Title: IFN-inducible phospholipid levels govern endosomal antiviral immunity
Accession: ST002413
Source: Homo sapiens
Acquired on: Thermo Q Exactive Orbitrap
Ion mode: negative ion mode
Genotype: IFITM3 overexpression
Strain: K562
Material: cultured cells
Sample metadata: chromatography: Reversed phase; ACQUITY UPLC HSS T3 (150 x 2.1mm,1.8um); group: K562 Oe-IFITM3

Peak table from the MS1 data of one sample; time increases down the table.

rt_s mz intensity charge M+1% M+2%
631 844.651 9.3e3 - - -
631 638.576 9.1e3 - - -
633 707.597 2.9e4 1 63 -
633 758.573 2.8e4 - - -
633 724.532 1.1e4 - - -
633 219.876 9.4e3 - - -
633 704.623 9.3e3 - - -
634 655.566 2.1e4 - - -
634 859.629 2.0e4 - - -
634 579.216 1.7e4 - - -
635 868.692 3.2e4 1 51 -
635 779.605 1.4e4 - - -
635 176.970 1.3e4 - - -
637 211.171 1.1e4 - - -
637 660.370 9.7e3 - - -
637 197.155 8.7e3 - - -
638 854.676 3.4e4 1 53 -
638 871.666 1.9e4 - - -
638 1265.986 1.2e4 - - -
638 536.168 9.8e3 - - -
640 787.536 3.5e4 - - -
640 821.610 2.5e4 - - -
640 886.583 1.1e4 - - -
640 864.538 9.9e3 - - -
640 761.586 9.5e3 - - -
640 189.017 9.3e3 - - -
640 176.083 9.0e3 - - -
641 765.587 2.1e4 - - -
641 268.193 9.7e3 - - -
641 722.516 8.6e3 - - -
641 213.015 8.1e3 - - -
642 578.215 3.5e4 - - -
642 800.551 1.7e4 - - -
642 770.573 1.6e4 - - -
642 643.418 1.3e4 - - -
642 455.252 1.1e4 - - -
642 420.325 1.1e4 - - -
642 828.618 9.6e3 - - -
644 397.150 1.2e4 - - -
644 425.112 1.0e4 - - -
644 481.286 1.0e4 - - -
644 439.285 9.5e3 - - -
644 185.082 9.0e3 - - -
644 898.619 8.7e3 - - -
644 219.978 8.5e3 - - -
645 900.597 2.0e4 - - -
645 879.559 1.1e4 - - -
645 162.019 9.8e3 - - -
645 596.375 9.0e3 - - -
647 790.560 3.6e4 - - -
647 778.601 3.3e4 - - -
647 883.539 2.8e4 1 58 -
647 851.615 2.6e4 1 61 -
647 828.489 2.3e4 - - -
647 803.604 1.5e4 - - -
647 774.533 1.4e4 - - -
647 616.322 1.1e4 - - -
648 475.324 2.9e4 - - -
648 521.329 1.1e4 - - -
648 840.615 1.1e4 - - -
648 766.543 1.1e4 - - -
649 831.635 2.8e4 - - -
649 795.594 1.3e4 - - -
649 387.116 1.1e4 - - -
649 743.393 8.4e3 - - -
651 693.481 1.6e4 - - -
651 1175.822 1.4e4 - - -
651 1384.883 9.8e3 - - -
652 1170.770 3.5e4 - - -
652 820.608 3.1e4 - - -
652 473.284 3.0e4 - - -
652 727.552 2.5e4 - - -
652 898.518 2.1e4 - - -
652 798.559 1.4e4 - - -
652 545.284 1.3e4 - - -
652 1205.966 1.2e4 - - -
652 162.934 1.2e4 - - -
652 873.646 1.2e4 - - -
652 701.597 1.1e4 - - -
652 163.840 1.0e4 - - -
654 858.626 3.3e4 - - -
654 1262.802 2.5e4 1 69 -
654 1183.809 2.1e4 - - -
654 856.648 1.5e4 - - -
654 868.647 1.4e4 - - -
654 205.962 1.3e4 - - -
654 225.150 1.1e4 - - -
654 179.071 9.1e3 - - -
655 270.217 1.1e4 - - -
655 571.338 1.0e4 - - -
656 529.391 2.8e4 - - -
656 681.582 2.7e4 - - -
656 1276.818 1.4e4 1 78 -
656 1176.824 1.1e4 - - -
658 419.322 3.2e4 - - -
658 1171.773 2.5e4 1 79 -
658 405.305 2.0e4 - - -
658 664.591 1.8e4 - - -
658 527.292 1.6e4 - - -
658 728.495 1.4e4 - - -
